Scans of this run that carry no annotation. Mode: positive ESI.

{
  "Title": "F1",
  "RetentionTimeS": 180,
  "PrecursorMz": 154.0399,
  "mz_array": [116.0545, 117.0619, 118.0689, 128.0551, 129.0581, 130.0704, 144.0499, 145.0589, 146.0648, 147.0685],
  "intensity_array": [59, 131, 59, 999, 105, 63, 80, 130, 660, 79]
}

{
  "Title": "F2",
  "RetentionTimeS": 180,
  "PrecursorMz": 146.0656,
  "mz_array": [91.0612, 101.0463, 105.0503, 117.0631, 118.0701, 119.0546, 128.0553, 129.0520, 130.0715, 146.0661],
  "intensity_array": [78, 39, 43, 117, 48, 39, 999, 300, 42, 564]
}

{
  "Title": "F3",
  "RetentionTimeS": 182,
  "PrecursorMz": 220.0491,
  "mz_array": [118.0709, 128.0552, 130.0696, 132.0497, 146.0656, 147.0674, 162.0597, 184.0130, 186.0279, 202.0220],
  "intensity_array": [71, 335, 77, 112, 999, 84, 145, 85, 63, 256]
}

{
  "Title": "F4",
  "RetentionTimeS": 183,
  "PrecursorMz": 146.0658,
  "mz_array": [77.0462, 91.0610, 95.0566, 105.0509, 117.0638, 118.0710, 128.0556, 129.0531, 130.0500, 146.0659],
  "intensity_array": [38, 184, 44, 70, 91, 53, 999, 304, 38, 360]
}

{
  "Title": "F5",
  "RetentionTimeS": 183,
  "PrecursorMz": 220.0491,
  "mz_array": [118.0714, 128.0554, 132.0514, 144.0510, 146.0652, 147.0692, 162.0601, 184.0125, 202.0217, 204.0399],
  "intensity_array": [75, 366, 116, 65, 999, 101, 153, 82, 270, 53]
}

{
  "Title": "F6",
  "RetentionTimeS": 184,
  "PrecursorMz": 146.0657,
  "mz_array": [91.0609, 95.0559, 105.0517, 117.0635, 118.0702, 128.0552, 129.0546, 130.0486, 132.0489, 146.0659],
  "intensity_array": [172, 56, 80, 101, 52, 999, 335, 52, 57, 358]
}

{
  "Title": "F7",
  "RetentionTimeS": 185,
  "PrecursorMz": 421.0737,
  "mz_array": [214.0510, 230.0180, 230.0468, 238.0424, 240.0587, 248.0270, 266.0375, 276.2004, 284.0481, 339.2307],
  "intensity_array": [124, 174, 205, 124, 166, 446, 999, 123, 183, 150]
}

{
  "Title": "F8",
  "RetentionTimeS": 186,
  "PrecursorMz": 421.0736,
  "mz_array": [136.0814, 214.0517, 230.0178, 230.0471, 240.0568, 248.0277, 266.0370, 276.2006, 284.0478, 339.2328],
  "intensity_array": [192, 190, 208, 171, 174, 455, 999, 215, 153, 259]
}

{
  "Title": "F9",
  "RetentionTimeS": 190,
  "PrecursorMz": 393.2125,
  "mz_array": [86.1031, 110.0780, 120.0862, 129.1082, 136.0804, 185.1697, 216.0920, 266.0376, 300.1132, 393.2113],
  "intensity_array": [192, 111, 89, 62, 155, 84, 122, 59, 65, 999]
}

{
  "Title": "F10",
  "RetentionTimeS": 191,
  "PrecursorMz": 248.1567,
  "mz_array": [84.0877, 91.0600, 107.0553, 112.1180, 113.0770, 120.0634, 155.1232, 210.0722, 225.0954, 226.0989],
  "intensity_array": [136, 101, 175, 226, 131, 98, 554, 171, 999, 137]
}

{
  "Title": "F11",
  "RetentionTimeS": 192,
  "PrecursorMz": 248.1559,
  "mz_array": [84.0875, 91.0613, 107.0554, 112.1180, 113.0768, 131.0551, 155.1230, 210.0717, 225.0949, 226.0982],
  "intensity_array": [145, 108, 134, 226, 127, 127, 573, 173, 999, 148]
}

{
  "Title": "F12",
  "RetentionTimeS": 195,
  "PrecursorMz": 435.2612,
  "mz_array": [86.1029, 120.0869, 185.1696, 199.1122, 215.1443, 227.1065, 285.1037, 303.1145, 318.1794, 431.2670],
  "intensity_array": [999, 550, 739, 635, 509, 768, 591, 727, 470, 346]
}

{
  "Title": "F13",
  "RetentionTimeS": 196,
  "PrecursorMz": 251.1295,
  "mz_array": [84.0874, 107.0559, 112.1181, 155.1235, 156.1248, 205.0221, 223.0322, 225.0947, 226.0986, 241.0426],
  "intensity_array": [269, 347, 491, 736, 353, 391, 953, 937, 999, 735]
}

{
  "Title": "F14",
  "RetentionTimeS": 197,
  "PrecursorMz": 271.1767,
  "mz_array": [84.0875, 107.0557, 112.1185, 113.0768, 135.0498, 150.0732, 155.1240, 163.0806, 165.0969, 191.0753],
  "intensity_array": [229, 999, 394, 127, 198, 485, 542, 250, 206, 497]
}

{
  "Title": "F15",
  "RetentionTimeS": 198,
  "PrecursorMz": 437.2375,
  "mz_array": [84.0887, 86.1032, 120.0868, 136.0818, 251.1003, 256.1347, 269.1101, 287.1204, 305.1302, 437.2380],
  "intensity_array": [85, 190, 122, 79, 80, 101, 229, 484, 376, 999]
}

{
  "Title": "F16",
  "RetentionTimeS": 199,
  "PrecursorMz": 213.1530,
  "mz_array": [79.0616, 81.0768, 91.0611, 93.0766, 97.0703, 107.0916, 133.1063, 135.1227, 136.1261, 149.1375],
  "intensity_array": [199, 52, 76, 280, 45, 202, 109, 999, 67, 70]
}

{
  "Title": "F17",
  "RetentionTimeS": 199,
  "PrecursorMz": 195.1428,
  "mz_array": [79.0617, 91.0618, 93.0775, 95.0561, 107.0937, 133.1065, 135.0506, 135.1224, 147.0672, 174.9882],
  "intensity_array": [206, 111, 198, 128, 211, 149, 166, 999, 107, 115]
}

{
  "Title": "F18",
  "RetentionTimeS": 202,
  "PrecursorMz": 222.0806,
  "mz_array": [107.0555, 116.0556, 134.0659, 144.0503, 148.0454, 162.0603, 163.0638, 206.1228],
  "intensity_array": [169, 67, 125, 170, 57, 999, 66, 35]
}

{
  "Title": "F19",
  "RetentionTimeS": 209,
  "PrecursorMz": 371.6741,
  "mz_array": [70.0725, 84.0886, 86.1032, 110.0773, 120.0866, 142.0388, 153.0706, 170.0974, 217.1377, 245.1321],
  "intensity_array": [328, 187, 412, 977, 333, 195, 641, 205, 999, 476]
}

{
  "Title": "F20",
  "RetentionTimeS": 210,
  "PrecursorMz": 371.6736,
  "mz_array": [70.0742, 86.1047, 110.0775, 120.0864, 121.0501, 153.0722, 170.0992, 192.0712, 217.1370, 245.1314],
  "intensity_array": [186, 407, 999, 670, 180, 403, 176, 225, 806, 335]
}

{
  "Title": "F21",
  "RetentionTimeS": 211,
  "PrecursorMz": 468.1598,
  "mz_array": [86.1037, 120.0865, 137.0649, 206.1223, 236.1320, 250.1487, 307.2065, 324.2311, 455.2565, 468.1595],
  "intensity_array": [37, 39, 42, 256, 137, 36, 33, 44, 102, 999]
}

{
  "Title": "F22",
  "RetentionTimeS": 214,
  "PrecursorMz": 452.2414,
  "mz_array": [86.1040, 100.0825, 120.0873, 146.0869, 147.0900, 156.0722, 213.1638, 239.1809, 241.1595, 259.1699],
  "intensity_array": [132, 370, 107, 999, 77, 95, 73, 57, 63, 199]
}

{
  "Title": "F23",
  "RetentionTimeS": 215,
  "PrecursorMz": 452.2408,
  "mz_array": [86.1035, 100.0824, 120.0863, 146.0866, 147.0906, 156.0715, 213.1637, 259.1691, 347.1309, 365.1405],
  "intensity_array": [116, 338, 58, 999, 93, 93, 70, 224, 45, 39]
}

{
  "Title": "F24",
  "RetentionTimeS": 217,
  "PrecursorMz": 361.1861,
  "mz_array": [86.1033, 110.0771, 120.0876, 133.1077, 136.0811, 289.1658, 290.1706, 361.1860],
  "intensity_array": [33, 26, 57, 24, 22, 999, 107, 678]
}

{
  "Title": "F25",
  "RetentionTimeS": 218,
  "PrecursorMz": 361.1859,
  "mz_array": [86.1035, 107.0915, 110.0789, 120.0874, 136.0828, 162.0625, 199.1872, 289.1657, 290.1695, 361.1848],
  "intensity_array": [120, 28, 36, 81, 29, 28, 29, 999, 113, 705]
}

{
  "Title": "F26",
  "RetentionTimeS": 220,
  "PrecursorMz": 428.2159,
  "mz_array": [86.1031, 110.0779, 120.0872, 137.0650, 159.0717, 216.1277, 217.1370, 236.1324, 245.1316, 273.1256],
  "intensity_array": [491, 842, 482, 231, 238, 999, 674, 446, 505, 567]
}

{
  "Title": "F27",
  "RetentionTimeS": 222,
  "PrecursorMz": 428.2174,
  "mz_array": [86.1033, 110.0778, 120.0866, 159.0716, 159.0988, 207.0699, 216.1280, 217.1374, 273.1268, 426.2551],
  "intensity_array": [390, 355, 460, 170, 174, 168, 389, 205, 999, 169]
}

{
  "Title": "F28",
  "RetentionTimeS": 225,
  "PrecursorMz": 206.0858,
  "mz_array": [118.0714, 128.0553, 129.0555, 132.0501, 146.0658, 147.0689, 174.9896],
  "intensity_array": [45, 321, 23, 130, 999, 72, 26]
}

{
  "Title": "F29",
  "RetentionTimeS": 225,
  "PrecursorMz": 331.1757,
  "mz_array": [120.0866, 241.2017, 243.0930, 259.1558, 260.1598, 269.1938, 280.0541, 287.2025, 331.1762],
  "intensity_array": [22, 38, 23, 999, 103, 40, 30, 28, 951]
}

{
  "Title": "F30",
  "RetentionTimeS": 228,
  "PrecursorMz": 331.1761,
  "mz_array": [109.1068, 137.1017, 171.1225, 211.1511, 241.1988, 259.1557, 260.1591, 269.1929, 287.2061, 331.1768],
  "intensity_array": [54, 46, 47, 72, 67, 960, 107, 135, 48, 999]
}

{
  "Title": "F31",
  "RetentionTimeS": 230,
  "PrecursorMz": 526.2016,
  "mz_array": [86.1037, 110.0778, 120.0869, 136.0820, 218.1067, 229.1568, 263.1432, 331.1873, 523.2842, 526.2010],
  "intensity_array": [20, 25, 43, 26, 105, 18, 18, 29, 20, 999]
}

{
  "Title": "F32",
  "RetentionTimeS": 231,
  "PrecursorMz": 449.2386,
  "mz_array": [86.1032, 110.0770, 120.0874, 130.0562, 130.0717, 159.0966, 170.0663, 377.2178, 378.2204, 449.2389],
  "intensity_array": [47, 57, 64, 53, 53, 137, 45, 999, 159, 850]
}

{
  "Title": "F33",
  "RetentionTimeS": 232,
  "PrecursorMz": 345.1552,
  "mz_array": [86.1039, 105.0776, 120.0870, 130.0743, 144.0847, 157.1057, 273.1337, 299.1078, 327.1003, 345.1553],
  "intensity_array": [105, 104, 115, 103, 152, 111, 861, 159, 121, 999]
}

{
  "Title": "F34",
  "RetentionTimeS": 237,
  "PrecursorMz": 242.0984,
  "mz_array": [122.0422, 137.0655, 150.0724, 160.9971, 179.0065, 197.0174, 211.0800, 215.0271, 228.0362, 229.0911],
  "intensity_array": [156, 999, 61, 168, 317, 390, 65, 217, 62, 142]
}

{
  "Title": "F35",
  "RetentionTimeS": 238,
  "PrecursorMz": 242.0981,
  "mz_array": [94.0486, 122.0427, 137.0654, 150.0740, 160.9959, 179.0058, 187.0778, 197.0174, 215.0256, 229.0896],
  "intensity_array": [99, 196, 999, 146, 216, 369, 70, 360, 219, 188]
}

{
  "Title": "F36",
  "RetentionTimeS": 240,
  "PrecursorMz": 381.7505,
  "mz_array": [86.1039, 120.0862, 121.0900, 158.0995, 175.1230, 176.1128, 187.1499, 199.1851, 221.1340, 271.1796],
  "intensity_array": [269, 999, 96, 141, 163, 221, 258, 91, 102, 156]
}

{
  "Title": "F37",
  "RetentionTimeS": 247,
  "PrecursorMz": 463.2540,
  "mz_array": [104.0589, 110.0771, 120.0864, 133.0378, 150.0644, 156.0814, 344.1756, 391.2328, 392.2371, 463.2531],
  "intensity_array": [83, 156, 79, 116, 154, 242, 199, 990, 194, 999]
}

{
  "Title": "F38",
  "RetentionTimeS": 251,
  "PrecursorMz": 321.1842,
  "mz_array": [108.0873, 126.0969, 136.0814, 148.0814, 150.0970, 166.0906, 168.1072, 178.0915, 194.0856, 196.1027],
  "intensity_array": [916, 342, 987, 680, 999, 398, 754, 452, 377, 314]
}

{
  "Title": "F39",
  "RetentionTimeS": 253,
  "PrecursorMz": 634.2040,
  "mz_array": [518.2252, 522.2474, 534.2209, 535.2242, 536.2372, 537.2396, 538.2380, 539.2403, 554.2477, 555.2504],
  "intensity_array": [32, 31, 112, 33, 999, 315, 88, 21, 90, 30]
}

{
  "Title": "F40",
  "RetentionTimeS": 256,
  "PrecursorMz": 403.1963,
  "mz_array": [107.0916, 273.1704, 331.1765, 332.1791, 333.1814, 345.1936, 403.1965],
  "intensity_array": [21, 77, 999, 131, 27, 73, 747]
}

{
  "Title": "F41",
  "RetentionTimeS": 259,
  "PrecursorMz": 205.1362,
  "mz_array": [103.0606, 107.0567, 131.0543, 150.0402, 159.0423, 164.0360, 173.0404, 179.0068, 182.0469, 197.0156],
  "intensity_array": [108, 114, 112, 139, 100, 999, 563, 90, 235, 139]
}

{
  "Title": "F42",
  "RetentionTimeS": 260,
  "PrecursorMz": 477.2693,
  "mz_array": [247.0905, 271.1264, 333.1755, 351.1870, 352.1919, 369.1969, 405.2482, 406.2505, 451.1704, 477.2697],
  "intensity_array": [76, 34, 34, 156, 52, 103, 760, 175, 55, 999]
}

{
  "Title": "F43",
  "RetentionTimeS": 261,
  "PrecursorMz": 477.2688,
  "mz_array": [247.0900, 271.1234, 351.1866, 352.1878, 369.1972, 405.2490, 406.2518, 407.2510, 451.1706, 477.2692],
  "intensity_array": [36, 26, 99, 33, 86, 785, 166, 30, 34, 999]
}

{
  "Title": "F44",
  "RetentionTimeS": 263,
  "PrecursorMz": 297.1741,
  "mz_array": [83.0932, 110.0667, 124.0812, 125.0894, 136.0811, 164.0761, 211.1276, 212.1328, 271.1479, 285.1635],
  "intensity_array": [188, 250, 477, 197, 256, 297, 465, 279, 241, 999]
}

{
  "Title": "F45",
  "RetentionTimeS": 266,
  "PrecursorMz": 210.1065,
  "mz_array": [115.0125, 133.0231, 134.0652, 145.0332, 149.0666, 151.0332, 154.0816, 174.0967, 174.9901, 191.0647],
  "intensity_array": [235, 400, 406, 318, 367, 379, 999, 415, 308, 284]
}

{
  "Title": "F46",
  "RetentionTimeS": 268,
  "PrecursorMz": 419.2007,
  "mz_array": [249.1047, 273.1722, 284.0714, 307.1461, 345.1925, 346.1960, 347.1782, 348.1837, 417.2137, 419.2000],
  "intensity_array": [204, 401, 155, 318, 999, 267, 624, 153, 623, 668]
}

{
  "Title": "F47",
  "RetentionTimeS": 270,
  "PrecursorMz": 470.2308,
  "mz_array": [110.0776, 156.0820, 317.1607, 345.1475, 346.1514, 349.1696, 351.1898, 367.1825, 369.1953, 468.3106],
  "intensity_array": [78, 108, 42, 999, 242, 68, 98, 66, 67, 126]
}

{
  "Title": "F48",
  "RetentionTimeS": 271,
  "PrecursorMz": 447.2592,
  "mz_array": [110.0793, 124.0822, 134.0315, 140.1137, 156.0841, 253.1940, 375.2381, 376.2419, 445.2607, 447.2584],
  "intensity_array": [37, 89, 35, 81, 35, 35, 999, 210, 53, 989]
}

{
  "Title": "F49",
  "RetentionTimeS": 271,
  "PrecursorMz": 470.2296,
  "mz_array": [110.0763, 156.0828, 303.0526, 345.1473, 346.1516, 349.1707, 351.1878, 367.1818, 369.1960, 468.3126],
  "intensity_array": [33, 70, 48, 999, 221, 34, 78, 38, 49, 113]
}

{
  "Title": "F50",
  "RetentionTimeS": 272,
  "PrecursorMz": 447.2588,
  "mz_array": [110.0771, 124.0813, 140.1127, 253.1961, 351.1862, 369.1954, 375.2379, 376.2408, 445.2577, 447.2588],
  "intensity_array": [28, 83, 64, 42, 27, 25, 999, 210, 24, 905]
}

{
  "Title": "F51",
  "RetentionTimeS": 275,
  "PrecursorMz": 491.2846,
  "mz_array": [247.0886, 333.1760, 351.1877, 367.1857, 369.1971, 387.2076, 419.2645, 420.2677, 489.3202, 491.2837],
  "intensity_array": [25, 27, 103, 24, 96, 36, 767, 207, 44, 999]
}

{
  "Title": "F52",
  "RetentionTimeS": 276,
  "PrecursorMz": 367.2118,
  "mz_array": [95.0909, 137.0646, 145.1078, 147.1236, 149.1006, 159.1226, 263.0842, 365.1957, 365.2350, 367.2132],
  "intensity_array": [98, 134, 82, 84, 135, 80, 98, 84, 77, 999]
}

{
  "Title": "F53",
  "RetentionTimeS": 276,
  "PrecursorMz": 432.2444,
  "mz_array": [118.0921, 146.0325, 228.0511, 229.0591, 230.0659, 240.1113, 291.1992, 293.2130, 414.2355, 432.2444],
  "intensity_array": [124, 121, 852, 999, 132, 125, 153, 132, 183, 149]
}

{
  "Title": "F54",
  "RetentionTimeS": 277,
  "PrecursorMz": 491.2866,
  "mz_array": [333.1770, 351.1871, 367.1316, 368.1401, 369.1989, 387.2060, 419.2646, 420.2684, 489.3199, 491.2860],
  "intensity_array": [22, 57, 46, 37, 69, 19, 705, 181, 30, 999]
}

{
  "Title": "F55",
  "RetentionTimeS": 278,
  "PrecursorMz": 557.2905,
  "mz_array": [144.1082, 148.0099, 288.1974, 373.2025, 396.1843, 457.3334, 498.2169, 554.2492, 555.2466, 557.2908],
  "intensity_array": [115, 847, 192, 312, 177, 185, 265, 321, 178, 999]
}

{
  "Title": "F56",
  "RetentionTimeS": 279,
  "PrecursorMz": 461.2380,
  "mz_array": [130.0552, 144.1071, 148.0653, 228.0525, 331.2141, 389.2172, 390.2181, 403.2314, 459.2835, 461.2379],
  "intensity_array": [194, 158, 103, 152, 99, 832, 193, 120, 115, 999]
}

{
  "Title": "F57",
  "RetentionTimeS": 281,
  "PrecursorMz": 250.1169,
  "mz_array": [69.0773, 109.0567, 134.0525, 152.0637, 165.0285, 167.0320, 182.0541, 183.0565, 194.0544, 250.1181],
  "intensity_array": [29, 39, 397, 82, 177, 38, 999, 38, 86, 60]
}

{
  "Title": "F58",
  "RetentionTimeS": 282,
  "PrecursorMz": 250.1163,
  "mz_array": [109.0578, 134.0526, 152.0631, 165.0278, 167.0299, 182.0542, 183.0597, 184.0509, 194.0544, 250.1131],
  "intensity_array": [43, 443, 62, 156, 93, 999, 43, 55, 79, 43]
}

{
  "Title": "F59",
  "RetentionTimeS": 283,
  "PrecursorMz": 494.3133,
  "mz_array": [245.1569, 258.1895, 287.1676, 304.1950, 312.1993, 313.1875, 330.2087, 376.2132, 419.2639, 491.2828],
  "intensity_array": [684, 461, 904, 334, 999, 492, 694, 360, 419, 610]
}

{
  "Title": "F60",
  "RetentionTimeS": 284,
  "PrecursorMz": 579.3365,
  "mz_array": [142.9458, 148.0102, 180.1049, 457.2229, 497.2964, 507.3152, 508.3195, 556.2595, 577.3323, 579.3354],
  "intensity_array": [16, 24, 16, 13, 15, 274, 88, 25, 51, 999]
}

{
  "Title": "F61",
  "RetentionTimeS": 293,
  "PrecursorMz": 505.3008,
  "mz_array": [355.2672, 373.2758, 433.2799, 434.2825, 435.2859, 503.2881, 503.3362, 505.3007],
  "intensity_array": [78, 21, 678, 174, 25, 25, 17, 999]
}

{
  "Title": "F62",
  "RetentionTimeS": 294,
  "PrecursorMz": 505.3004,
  "mz_array": [355.2663, 356.2686, 371.2121, 373.2731, 433.2788, 434.2834, 435.2823, 447.2964, 503.3017, 505.3007],
  "intensity_array": [56, 14, 10, 16, 491, 109, 18, 49, 30, 999]
}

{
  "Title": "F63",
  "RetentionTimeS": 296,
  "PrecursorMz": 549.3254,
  "mz_array": [381.3180, 382.3233, 399.3262, 430.3065, 455.3163, 477.3056, 478.3091, 546.3166, 547.3619, 549.3261],
  "intensity_array": [33, 17, 17, 14, 38, 295, 86, 23, 90, 999]
}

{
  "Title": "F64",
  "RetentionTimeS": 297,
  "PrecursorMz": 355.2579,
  "mz_array": [105.0757, 133.1066, 135.1221, 145.1054, 147.1221, 157.1057, 159.1225, 173.1376, 213.1690, 355.2628],
  "intensity_array": [207, 368, 226, 211, 286, 207, 679, 235, 313, 999]
}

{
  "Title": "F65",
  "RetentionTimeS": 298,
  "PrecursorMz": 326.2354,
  "mz_array": [86.1032, 93.0763, 131.0917, 132.1082, 133.1073, 135.1217, 149.1373, 151.1174, 159.1225, 324.2358],
  "intensity_array": [510, 261, 186, 316, 451, 193, 223, 206, 186, 999]
}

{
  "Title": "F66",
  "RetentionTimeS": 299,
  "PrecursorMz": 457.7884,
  "mz_array": [121.1062, 131.0744, 149.1010, 159.1223, 355.2657, 387.2371, 389.2523, 390.2542, 431.2654, 447.2477],
  "intensity_array": [55, 63, 140, 73, 182, 56, 999, 106, 89, 83]
}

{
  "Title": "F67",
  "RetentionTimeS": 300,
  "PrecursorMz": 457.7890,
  "mz_array": [135.1228, 147.1227, 149.1016, 159.1219, 355.2659, 389.2534, 390.2565, 431.2655, 432.2679, 447.2444],
  "intensity_array": [63, 79, 166, 82, 156, 999, 92, 118, 64, 160]
}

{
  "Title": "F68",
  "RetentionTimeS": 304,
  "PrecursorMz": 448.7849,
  "mz_array": [159.1232, 161.1379, 355.2660, 356.2727, 411.2237, 427.2173, 429.2354, 445.2271, 446.2365, 447.2441],
  "intensity_array": [186, 170, 706, 251, 163, 186, 470, 475, 206, 999]
}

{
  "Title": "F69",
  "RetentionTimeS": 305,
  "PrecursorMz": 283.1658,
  "mz_array": [105.0768, 133.1074, 159.1222, 187.1104, 196.1145, 200.1194, 206.1193, 215.1239, 224.1298, 233.1337],
  "intensity_array": [142, 142, 210, 202, 153, 165, 457, 708, 999, 280]
}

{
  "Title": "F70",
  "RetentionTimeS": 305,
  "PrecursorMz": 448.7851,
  "mz_array": [133.1063, 159.1227, 161.1383, 355.2670, 356.2694, 411.2241, 427.2196, 429.2334, 445.2300, 447.2451],
  "intensity_array": [183, 348, 178, 679, 189, 194, 294, 509, 626, 999]
}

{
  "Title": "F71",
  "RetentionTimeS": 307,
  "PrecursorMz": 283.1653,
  "mz_array": [95.0924, 105.0762, 133.1068, 159.1228, 161.1384, 200.1192, 206.1189, 215.1240, 224.1294, 233.1348],
  "intensity_array": [175, 137, 140, 255, 145, 140, 376, 664, 999, 310]
}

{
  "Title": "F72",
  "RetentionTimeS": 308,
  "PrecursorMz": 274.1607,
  "mz_array": [95.0931, 133.1067, 145.1069, 159.1226, 196.0993, 206.1195, 215.1241, 224.1292, 233.1344, 269.1106],
  "intensity_array": [267, 164, 218, 314, 303, 297, 729, 999, 269, 247]
}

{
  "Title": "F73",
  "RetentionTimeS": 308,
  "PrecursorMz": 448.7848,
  "mz_array": [124.0825, 159.1227, 161.1388, 355.2664, 411.2225, 429.2342, 430.2361, 445.2285, 446.2777, 447.2441],
  "intensity_array": [93, 111, 62, 253, 69, 273, 85, 62, 91, 999]
}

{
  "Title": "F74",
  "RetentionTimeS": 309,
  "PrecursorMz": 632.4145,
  "mz_array": [159.1222, 355.2660, 356.2696, 373.2762, 429.2327, 446.2831, 447.2444, 448.2476, 465.2540, 632.4147],
  "intensity_array": [47, 300, 77, 109, 76, 58, 314, 93, 115, 999]
}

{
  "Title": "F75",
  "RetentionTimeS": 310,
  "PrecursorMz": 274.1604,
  "mz_array": [95.0920, 105.0750, 119.0914, 147.1214, 159.1228, 190.0963, 206.1198, 215.1240, 224.1299, 233.1349],
  "intensity_array": [178, 182, 198, 215, 243, 178, 246, 748, 999, 327]
}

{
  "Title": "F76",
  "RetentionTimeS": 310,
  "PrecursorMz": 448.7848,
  "mz_array": [124.0814, 140.1130, 159.1224, 253.1935, 355.2653, 356.2691, 429.2340, 430.2371, 446.2733, 447.2438],
  "intensity_array": [136, 109, 109, 62, 230, 70, 277, 91, 113, 999]
}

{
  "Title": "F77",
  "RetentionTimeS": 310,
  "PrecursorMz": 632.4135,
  "mz_array": [337.2551, 355.2654, 356.2692, 373.2774, 429.2326, 446.2800, 447.2432, 448.2469, 465.2555, 632.4134],
  "intensity_array": [56, 353, 93, 121, 90, 61, 332, 95, 136, 999]
}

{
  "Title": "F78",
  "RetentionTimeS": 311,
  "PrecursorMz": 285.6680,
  "mz_array": [95.0921, 159.1222, 161.1370, 196.0997, 197.1122, 200.1195, 206.1189, 215.1241, 224.1291, 233.1340],
  "intensity_array": [125, 147, 123, 161, 116, 115, 356, 755, 999, 349]
}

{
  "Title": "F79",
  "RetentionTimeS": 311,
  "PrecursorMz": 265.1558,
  "mz_array": [95.0922, 105.0763, 119.0907, 131.0909, 145.1067, 159.1205, 206.1186, 215.1240, 224.1296, 233.1336],
  "intensity_array": [310, 205, 229, 214, 266, 324, 469, 676, 999, 255]
}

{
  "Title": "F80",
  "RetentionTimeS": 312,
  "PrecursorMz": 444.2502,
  "mz_array": [122.0659, 124.0816, 138.0969, 140.1129, 159.1225, 207.1531, 251.1781, 355.2636, 429.2314, 444.2509],
  "intensity_array": [150, 281, 999, 242, 138, 191, 493, 169, 190, 206]
}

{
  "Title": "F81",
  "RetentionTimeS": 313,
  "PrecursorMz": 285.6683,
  "mz_array": [95.0919, 105.0760, 107.0916, 159.1221, 196.0982, 200.1184, 206.1184, 215.1237, 224.1291, 233.1338],
  "intensity_array": [154, 123, 123, 165, 133, 126, 305, 701, 999, 301]
}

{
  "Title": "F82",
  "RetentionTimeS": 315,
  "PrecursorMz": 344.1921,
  "mz_array": [135.1221, 139.0255, 187.0429, 222.1890, 223.1765, 239.1502, 240.1543, 240.1967, 258.1579, 344.1900],
  "intensity_array": [165, 136, 143, 279, 83, 999, 104, 133, 139, 89]
}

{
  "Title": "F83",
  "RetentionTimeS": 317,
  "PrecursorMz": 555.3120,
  "mz_array": [85.0352, 119.0925, 122.0334, 130.0560, 133.1072, 144.1073, 189.1676, 333.2087, 553.2981, 555.3113],
  "intensity_array": [168, 86, 64, 148, 59, 94, 180, 147, 84, 999]
}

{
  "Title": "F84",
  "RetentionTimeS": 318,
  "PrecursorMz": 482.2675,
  "mz_array": [158.1020, 176.1127, 188.1487, 245.1712, 289.1959, 317.1837, 335.1931, 336.1965, 353.2028, 354.2059],
  "intensity_array": [63, 176, 71, 49, 159, 217, 999, 154, 755, 129]
}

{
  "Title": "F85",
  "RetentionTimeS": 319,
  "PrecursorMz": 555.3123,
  "mz_array": [85.0356, 119.0920, 130.0555, 144.1075, 166.0906, 189.1688, 277.0943, 333.2101, 553.3057, 555.3127],
  "intensity_array": [115, 109, 217, 140, 125, 179, 177, 176, 161, 999]
}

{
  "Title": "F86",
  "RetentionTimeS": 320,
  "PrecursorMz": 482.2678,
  "mz_array": [158.1019, 176.1125, 188.1480, 241.1587, 289.1935, 317.1816, 335.1931, 336.1967, 353.2031, 354.2069],
  "intensity_array": [33, 75, 32, 46, 79, 169, 999, 166, 761, 117]
}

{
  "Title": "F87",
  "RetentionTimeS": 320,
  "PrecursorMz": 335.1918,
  "mz_array": [121.1086, 128.9937, 135.1205, 159.0934, 165.0975, 169.0213, 234.1582, 296.1302, 317.1827, 335.1925],
  "intensity_array": [62, 110, 57, 105, 117, 69, 88, 57, 176, 999]
}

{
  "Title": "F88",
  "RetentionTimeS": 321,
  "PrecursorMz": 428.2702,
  "mz_array": [145.1062, 147.1223, 159.1210, 213.1674, 245.1564, 247.1729, 355.2652, 356.2686, 373.2760, 411.2214],
  "intensity_array": [65, 88, 83, 90, 70, 70, 999, 265, 162, 143]
}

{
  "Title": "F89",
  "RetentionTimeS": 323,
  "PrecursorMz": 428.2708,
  "mz_array": [145.1068, 147.1223, 159.1222, 199.1527, 213.1680, 245.1579, 355.2661, 356.2693, 373.2769, 411.2228],
  "intensity_array": [53, 77, 68, 55, 72, 60, 999, 242, 99, 160]
}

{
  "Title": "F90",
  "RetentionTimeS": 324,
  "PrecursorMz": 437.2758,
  "mz_array": [204.1800, 267.2097, 276.2007, 317.1792, 333.1772, 335.1917, 339.2305, 353.2017, 355.2662, 356.2721],
  "intensity_array": [447, 452, 348, 217, 137, 999, 261, 644, 587, 160]
}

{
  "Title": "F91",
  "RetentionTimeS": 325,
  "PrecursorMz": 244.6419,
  "mz_array": [97.9741, 105.0761, 107.0915, 119.0911, 170.0833, 197.1097, 203.0635, 206.1186, 215.1235, 224.1289],
  "intensity_array": [281, 384, 346, 268, 493, 258, 309, 372, 334, 999]
}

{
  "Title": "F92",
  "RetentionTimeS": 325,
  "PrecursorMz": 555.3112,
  "mz_array": [85.0352, 119.0914, 122.0330, 130.0921, 144.1077, 183.0698, 189.1679, 203.1836, 333.2088, 555.3107],
  "intensity_array": [185, 66, 64, 145, 101, 63, 70, 68, 243, 999]
}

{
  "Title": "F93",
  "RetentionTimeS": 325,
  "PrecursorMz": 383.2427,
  "mz_array": [151.0811, 163.0799, 275.2007, 292.2298, 346.2768, 350.3081, 363.3021, 367.3354, 381.2607, 383.2430],
  "intensity_array": [250, 152, 125, 104, 347, 410, 257, 155, 110, 999]
}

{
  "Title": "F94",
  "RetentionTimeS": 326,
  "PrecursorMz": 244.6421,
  "mz_array": [97.9745, 105.0764, 107.0916, 119.0914, 159.1210, 170.0825, 206.1188, 215.1235, 224.1295, 233.1338],
  "intensity_array": [289, 451, 333, 254, 332, 493, 279, 254, 999, 269]
}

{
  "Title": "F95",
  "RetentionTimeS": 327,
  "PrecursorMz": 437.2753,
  "mz_array": [149.1019, 149.1374, 159.1226, 204.1806, 276.1987, 317.1817, 335.1930, 336.1989, 353.2036, 355.2676],
  "intensity_array": [131, 103, 108, 119, 124, 168, 999, 94, 803, 114]
}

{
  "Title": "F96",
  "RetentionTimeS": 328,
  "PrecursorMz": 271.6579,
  "mz_array": [88.0825, 106.0931, 107.0912, 119.0913, 159.1236, 169.0738, 170.0834, 215.1224, 224.1299, 256.2685],
  "intensity_array": [721, 464, 304, 483, 378, 338, 366, 446, 999, 723]
}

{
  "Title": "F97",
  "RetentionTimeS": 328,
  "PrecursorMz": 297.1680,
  "mz_array": [123.0497, 124.0518, 134.0665, 153.0739, 154.0810, 160.0626, 174.0964, 203.1162, 232.1367, 249.1048],
  "intensity_array": [999, 116, 106, 146, 219, 87, 387, 373, 173, 103]
}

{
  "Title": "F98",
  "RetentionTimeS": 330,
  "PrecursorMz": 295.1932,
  "mz_array": [123.0499, 134.0659, 154.0801, 174.0957, 191.0637, 203.1161, 209.0750, 224.1289, 232.1382, 233.1344],
  "intensity_array": [999, 109, 216, 358, 105, 344, 123, 357, 108, 145]
}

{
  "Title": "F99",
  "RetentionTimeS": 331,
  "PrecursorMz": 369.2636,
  "mz_array": [145.1077, 147.1229, 159.1241, 173.1387, 185.1372, 199.1530, 239.1837, 355.2655, 367.2472, 369.2637],
  "intensity_array": [59, 48, 66, 42, 45, 44, 41, 192, 99, 999]
}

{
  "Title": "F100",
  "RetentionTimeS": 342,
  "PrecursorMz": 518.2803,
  "mz_array": [413.2389, 431.2472, 432.2525, 449.2587, 450.2630, 465.2527, 467.2693, 468.2723, 515.3376, 516.3380],
  "intensity_array": [430, 849, 293, 999, 357, 190, 791, 242, 382, 206]
}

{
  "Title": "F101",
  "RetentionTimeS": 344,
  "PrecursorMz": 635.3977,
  "mz_array": [337.2386, 536.2397, 563.3763, 564.3799, 565.3843, 635.3984],
  "intensity_array": [9, 9, 187, 63, 11, 999]
}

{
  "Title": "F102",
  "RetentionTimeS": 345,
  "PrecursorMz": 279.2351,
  "mz_array": [81.0777, 93.0767, 95.0923, 105.0755, 107.0910, 119.0913, 121.1076, 177.0896, 225.1369, 271.1266],
  "intensity_array": [359, 385, 576, 344, 351, 327, 318, 334, 999, 404]
}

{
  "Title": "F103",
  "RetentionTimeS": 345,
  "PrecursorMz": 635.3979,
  "mz_array": [337.2387, 536.2369, 563.3769, 564.3801, 565.3802, 635.3981],
  "intensity_array": [6, 6, 231, 65, 12, 999]
}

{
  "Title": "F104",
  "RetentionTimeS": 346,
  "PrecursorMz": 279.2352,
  "mz_array": [93.0763, 95.0915, 105.0768, 107.0919, 119.0914, 130.0523, 147.1218, 177.0900, 197.1053, 225.1370],
  "intensity_array": [350, 378, 369, 445, 318, 324, 352, 442, 377, 999]
}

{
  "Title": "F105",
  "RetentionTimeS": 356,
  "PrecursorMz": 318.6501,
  "mz_array": [133.1050, 147.1225, 220.0325, 238.0442, 246.0130, 254.0389, 256.0524, 264.0233, 282.0309, 300.0408],
  "intensity_array": [195, 201, 160, 307, 223, 161, 350, 472, 999, 163]
}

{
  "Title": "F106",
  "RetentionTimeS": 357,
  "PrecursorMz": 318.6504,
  "mz_array": [95.0925, 105.0765, 145.1086, 210.0493, 238.0426, 246.0141, 256.0536, 264.0231, 282.0321, 300.0434],
  "intensity_array": [121, 160, 115, 141, 285, 131, 317, 469, 999, 150]
}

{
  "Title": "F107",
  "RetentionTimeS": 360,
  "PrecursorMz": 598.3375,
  "mz_array": [146.0642, 162.0603, 163.0625, 190.0549, 208.0650, 209.0672, 337.2542, 355.2654, 356.2689, 462.2683],
  "intensity_array": [107, 999, 81, 572, 918, 133, 164, 637, 199, 308]
}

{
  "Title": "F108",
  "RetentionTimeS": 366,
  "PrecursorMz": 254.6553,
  "mz_array": [81.0772, 95.0929, 105.0766, 107.0922, 109.1080, 170.0837, 177.0906, 197.1064, 217.0793, 225.1373],
  "intensity_array": [486, 596, 557, 730, 613, 805, 509, 489, 568, 999]
}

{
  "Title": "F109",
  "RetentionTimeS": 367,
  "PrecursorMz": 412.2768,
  "mz_array": [121.1078, 135.1220, 147.1222, 149.1390, 161.1383, 215.1838, 247.1735, 275.2052, 357.2818, 358.2859],
  "intensity_array": [110, 151, 119, 106, 94, 123, 132, 104, 999, 257]
}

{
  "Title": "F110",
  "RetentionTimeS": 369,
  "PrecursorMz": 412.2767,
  "mz_array": [107.0926, 135.1229, 147.1227, 149.1374, 161.1381, 215.1837, 247.1738, 357.2822, 358.2859, 395.2278],
  "intensity_array": [107, 140, 143, 112, 118, 126, 130, 999, 234, 134]
}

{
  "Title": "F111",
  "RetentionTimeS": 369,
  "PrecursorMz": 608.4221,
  "mz_array": [357.2824, 358.2857, 359.2876, 431.2492, 432.2540, 447.2446, 449.2603, 450.2633, 467.2705, 468.2732],
  "intensity_array": [999, 280, 43, 174, 48, 110, 442, 128, 200, 53]
}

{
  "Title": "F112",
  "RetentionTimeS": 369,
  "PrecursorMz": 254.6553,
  "mz_array": [91.0607, 93.0771, 95.0921, 107.0918, 119.0928, 170.0833, 177.0905, 184.1007, 217.0793, 225.1379],
  "intensity_array": [541, 569, 653, 679, 630, 722, 624, 534, 595, 999]
}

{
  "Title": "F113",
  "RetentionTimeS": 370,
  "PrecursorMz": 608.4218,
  "mz_array": [339.2716, 357.2819, 358.2855, 431.2493, 432.2531, 447.2447, 449.2597, 450.2632, 467.2695, 468.2735],
  "intensity_array": [53, 999, 291, 173, 54, 122, 487, 133, 243, 64]
}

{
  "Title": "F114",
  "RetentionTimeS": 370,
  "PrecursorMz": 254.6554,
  "mz_array": [93.0767, 105.0767, 107.0918, 109.1074, 170.0836, 177.0900, 184.0981, 203.0636, 217.0789, 225.1361],
  "intensity_array": [614, 701, 999, 560, 952, 738, 719, 634, 742, 811]
}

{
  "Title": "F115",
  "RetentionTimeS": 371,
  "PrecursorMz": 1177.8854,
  "mz_array": [339.2713, 357.2819, 358.2853, 359.2885, 375.2921, 376.2954, 767.5844, 785.5933, 786.5972],
  "intensity_array": [49, 999, 251, 34, 183, 48, 24, 128, 72]
}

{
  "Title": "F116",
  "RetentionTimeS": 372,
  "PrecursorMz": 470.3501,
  "mz_array": [85.0355, 121.1080, 135.1223, 144.1083, 149.1377, 277.2208, 278.2244, 361.2394, 379.2511, 470.3498],
  "intensity_array": [439, 128, 159, 140, 76, 382, 84, 105, 121, 999]
}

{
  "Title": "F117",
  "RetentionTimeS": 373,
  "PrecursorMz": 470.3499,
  "mz_array": [85.0355, 121.1071, 135.1227, 144.1079, 147.1212, 149.1373, 277.2197, 361.2408, 379.2493, 470.3489],
  "intensity_array": [437, 158, 188, 191, 82, 81, 321, 90, 112, 999]
}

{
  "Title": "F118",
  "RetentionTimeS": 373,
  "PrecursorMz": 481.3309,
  "mz_array": [306.2816, 307.2867, 335.1931, 353.2053, 397.2731, 398.2745, 432.2512, 437.2649, 450.2670, 481.3304],
  "intensity_array": [112, 46, 80, 55, 86, 40, 42, 90, 55, 999]
}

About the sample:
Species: Mus musculus
Mass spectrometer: impact
Preparation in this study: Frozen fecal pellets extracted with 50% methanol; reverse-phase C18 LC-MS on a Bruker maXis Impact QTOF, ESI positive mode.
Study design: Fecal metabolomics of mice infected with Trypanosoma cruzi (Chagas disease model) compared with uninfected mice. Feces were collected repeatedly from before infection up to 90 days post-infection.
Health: Chagas disease (infected)
Infection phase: post
Material: feces
Extract: 50% methanol
Treatment: Trypanosoma cruzi infection (CL+Luc)
Method: LC-MS C18 positive ESI, maXis Impact
Time: day 17 post-infection
Latitude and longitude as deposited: 32.84 N, 117.26 W
Accession: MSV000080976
